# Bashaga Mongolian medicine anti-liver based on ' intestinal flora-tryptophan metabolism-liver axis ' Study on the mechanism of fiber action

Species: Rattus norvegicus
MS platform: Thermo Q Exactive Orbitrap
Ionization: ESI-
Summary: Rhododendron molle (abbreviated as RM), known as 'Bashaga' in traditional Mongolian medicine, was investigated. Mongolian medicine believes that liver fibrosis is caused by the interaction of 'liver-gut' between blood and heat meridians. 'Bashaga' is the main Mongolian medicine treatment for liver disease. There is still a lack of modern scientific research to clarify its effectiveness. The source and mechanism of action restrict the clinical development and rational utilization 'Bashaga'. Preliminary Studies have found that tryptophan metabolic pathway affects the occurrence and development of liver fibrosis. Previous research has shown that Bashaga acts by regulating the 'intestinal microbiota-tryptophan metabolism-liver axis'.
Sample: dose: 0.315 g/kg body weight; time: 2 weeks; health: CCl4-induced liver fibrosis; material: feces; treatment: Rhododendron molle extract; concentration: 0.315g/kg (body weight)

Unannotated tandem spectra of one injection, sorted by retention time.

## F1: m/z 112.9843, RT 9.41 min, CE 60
data = [(64.062, 3), (79.990, 3), (92.343, 7), (97.930, 100)]

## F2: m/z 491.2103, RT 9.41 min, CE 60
data = [(59.044, 6), (99.924, 100), (115.919, 10), (116.927, 84), (127.910, 7), (245.284, 9), (307.268, 8)]

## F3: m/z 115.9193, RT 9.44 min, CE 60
data = [(99.924, 100), (100.924, 4), (115.919, 13)]

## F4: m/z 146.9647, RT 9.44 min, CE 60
data = [(61.987, 100)]

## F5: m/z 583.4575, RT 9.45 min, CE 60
data = [(56.947, 82), (151.915, 100), (214.267, 81), (282.816, 87), (486.259, 90)]

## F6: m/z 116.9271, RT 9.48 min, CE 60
data = [(99.924, 100), (100.924, 13), (116.927, 13)]

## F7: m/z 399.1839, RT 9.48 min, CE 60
data = [(99.924, 100), (100.924, 10), (113.908, 7), (115.919, 13), (116.927, 97), (181.142, 7)]

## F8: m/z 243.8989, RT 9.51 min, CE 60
data = [(61.987, 100), (99.924, 4)]

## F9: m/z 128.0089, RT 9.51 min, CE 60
data = [(54.117, 24), (59.763, 22), (71.950, 27), (80.067, 25), (84.529, 31), (86.677, 24), (92.339, 34), (92.344, 100), (99.120, 27), (118.790, 26)]

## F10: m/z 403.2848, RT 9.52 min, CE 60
data = [(97.971, 89), (124.957, 82), (153.900, 100), (162.915, 84), (352.192, 89)]

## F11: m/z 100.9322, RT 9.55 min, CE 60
data = [(99.924, 100), (100.925, 9), (100.932, 5), (100.960, 2)]

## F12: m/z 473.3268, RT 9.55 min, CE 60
data = [(61.987, 100), (100.854, 77), (121.050, 82), (360.030, 84), (451.729, 82)]

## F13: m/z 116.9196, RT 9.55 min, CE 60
data = [(99.924, 100), (100.924, 13)]

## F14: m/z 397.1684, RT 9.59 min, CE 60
data = [(99.924, 100), (100.925, 6), (100.932, 3), (115.919, 20), (116.927, 82), (117.927, 4), (158.940, 3)]

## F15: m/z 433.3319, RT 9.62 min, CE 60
data = [(57.909, 73), (64.008, 81), (143.176, 96), (394.326, 100)]

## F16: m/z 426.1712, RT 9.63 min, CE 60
data = [(70.911, 9), (73.096, 7), (99.924, 100), (100.924, 8), (208.757, 8), (266.290, 9), (391.165, 9)]

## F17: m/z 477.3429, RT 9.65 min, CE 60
data = [(57.971, 83), (107.884, 84), (194.860, 100), (291.982, 89), (351.912, 100)]

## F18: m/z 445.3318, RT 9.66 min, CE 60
data = [(57.033, 82), (126.053, 85), (192.769, 74), (274.135, 88), (410.799, 86), (445.329, 100)]

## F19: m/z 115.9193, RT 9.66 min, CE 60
data = [(99.924, 100), (100.924, 5), (115.919, 14)]

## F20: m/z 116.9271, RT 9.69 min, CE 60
data = [(99.924, 100), (100.924, 13), (116.927, 11)]

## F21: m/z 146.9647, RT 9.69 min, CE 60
data = [(61.987, 100)]

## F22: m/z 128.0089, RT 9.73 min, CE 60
data = [(54.585, 44), (63.530, 47), (64.137, 47), (83.760, 48), (84.331, 46), (89.946, 48), (92.342, 100), (100.577, 53), (102.747, 52)]

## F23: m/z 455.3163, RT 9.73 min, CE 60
data = [(57.033, 100), (78.086, 60), (129.989, 61), (139.896, 54), (455.316, 94)]

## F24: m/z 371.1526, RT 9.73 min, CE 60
data = [(69.002, 3), (79.956, 15), (99.924, 83), (115.919, 8), (116.927, 100)]

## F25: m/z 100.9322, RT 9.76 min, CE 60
data = [(99.924, 100), (100.924, 11), (100.932, 5), (100.959, 2)]

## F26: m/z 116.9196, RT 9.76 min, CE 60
data = [(99.924, 100), (100.924, 14)]

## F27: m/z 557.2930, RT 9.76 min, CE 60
data = [(61.987, 4), (99.924, 35), (100.932, 24), (115.919, 100), (116.919, 4), (116.927, 9)]

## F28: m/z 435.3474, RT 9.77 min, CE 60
data = [(57.033, 67), (61.987, 70), (81.033, 100), (351.366, 74)]

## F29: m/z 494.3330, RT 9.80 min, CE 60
data = [(52.626, 11), (61.987, 100), (62.771, 11), (65.098, 13), (92.340, 22), (92.345, 34), (150.382, 13), (190.765, 14)]

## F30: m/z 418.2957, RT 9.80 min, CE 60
data = [(57.010, 48), (61.987, 74), (93.033, 70), (119.049, 100), (303.712, 58), (394.280, 55)]

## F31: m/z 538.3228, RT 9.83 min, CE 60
data = [(61.987, 100)]

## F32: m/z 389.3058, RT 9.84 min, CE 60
data = [(62.045, 89), (66.996, 71), (75.970, 81), (165.163, 88), (218.936, 100)]

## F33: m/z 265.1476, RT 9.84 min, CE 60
data = [(61.987, 6), (79.956, 17), (96.959, 100), (221.129, 3), (232.001, 3)]

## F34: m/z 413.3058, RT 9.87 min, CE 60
data = [(59.997, 66), (87.956, 71), (90.864, 72), (121.128, 66), (121.936, 71), (176.043, 76), (293.793, 100)]

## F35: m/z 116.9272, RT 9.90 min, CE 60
data = [(99.924, 100), (100.924, 14), (116.927, 12)]

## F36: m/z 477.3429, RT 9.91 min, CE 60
data = [(55.677, 41), (57.524, 43), (62.387, 41), (96.959, 100), (107.409, 55), (153.901, 46), (181.986, 64)]

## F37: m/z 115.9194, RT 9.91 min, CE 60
data = [(99.924, 100), (100.924, 5), (115.919, 13)]

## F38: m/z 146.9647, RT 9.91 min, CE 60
data = [(61.987, 100)]

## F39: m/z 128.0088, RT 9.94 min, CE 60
data = [(50.587, 78), (54.354, 73), (77.485, 93), (82.804, 92), (83.069, 100), (93.124, 100)]

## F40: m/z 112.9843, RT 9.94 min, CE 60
data = [(97.930, 100)]
